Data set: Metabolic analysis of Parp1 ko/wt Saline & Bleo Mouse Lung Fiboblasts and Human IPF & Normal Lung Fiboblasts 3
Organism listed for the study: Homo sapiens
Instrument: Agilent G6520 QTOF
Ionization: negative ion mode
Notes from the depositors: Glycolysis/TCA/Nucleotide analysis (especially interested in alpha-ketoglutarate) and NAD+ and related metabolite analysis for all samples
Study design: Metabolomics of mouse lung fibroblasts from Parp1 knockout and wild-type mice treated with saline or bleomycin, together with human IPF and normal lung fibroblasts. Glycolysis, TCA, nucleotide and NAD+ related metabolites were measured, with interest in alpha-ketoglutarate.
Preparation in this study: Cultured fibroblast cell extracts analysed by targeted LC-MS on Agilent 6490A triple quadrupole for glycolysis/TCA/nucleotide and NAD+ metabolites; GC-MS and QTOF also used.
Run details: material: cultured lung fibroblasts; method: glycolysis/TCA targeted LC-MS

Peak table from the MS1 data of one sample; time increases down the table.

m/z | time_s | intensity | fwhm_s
263.052 | 590 | 6.6e2 | 5
978.982 | 590 | 6.3e2 | 9
220.995 | 592 | 7.8e2 | 7
235.179 | 592 | 7.1e2 | 17
200.055 | 592 | 5.9e2 | 29
176.987 | 592 | 5.7e2 | 24
305.019 | 593 | 1.0e3 | 26
174.087 | 594 | 1.5e3 | 30
150.934 | 594 | 5.9e2 | 19
303.232 | 595 | 6.0e2 | 10
281.249 | 597 | 1.3e3 | 10
253.216 | 597 | 1.2e3 | 41
129.090 | 597 | 8.7e2 | 11
235.175 | 597 | 8.2e2 | 9
922.474 | 597 | 5.9e2 | 7
171.137 | 599 | 1.4e3 | 35
227.198 | 599 | 1.1e3 | 9
217.118 | 600 | 1.0e3 | 16
203.096 | 600 | 7.4e2 | 16
171.101 | 601 | 9.1e2 | 29
371.070 | 601 | 8.1e2 | 24
167.043 | 602 | 8.0e2 | 30
269.244 | 603 | 6.8e2 | 22
218.994 | 604 | 1.5e3 | 16
365.131 | 604 | 1.1e3 | 8
357.131 | 604 | 1.0e3 | 39
204.024 | 604 | 7.5e2 | 23
1007.999 | 605 | 6.8e2 | 15
303.229 | 605 | 6.4e2 | 15
199.169 | 605 | 6.1e2 | 31
129.088 | 606 | 9.2e2 | 17
146.173 | 607 | 6.6e2 | 31
129.048 | 608 | 1.5e3 | 23
223.022 | 609 | 9.6e2 | 15
217.117 | 609 | 8.5e2 | 16
387.025 | 611 | 6.5e2 | 41
116.071 | 611 | 5.6e2 | 22
115.039 | 612 | 1.3e3 | 33
220.994 | 614 | 7.0e2 | 8
365.135 | 615 | 1.1e3 | 29
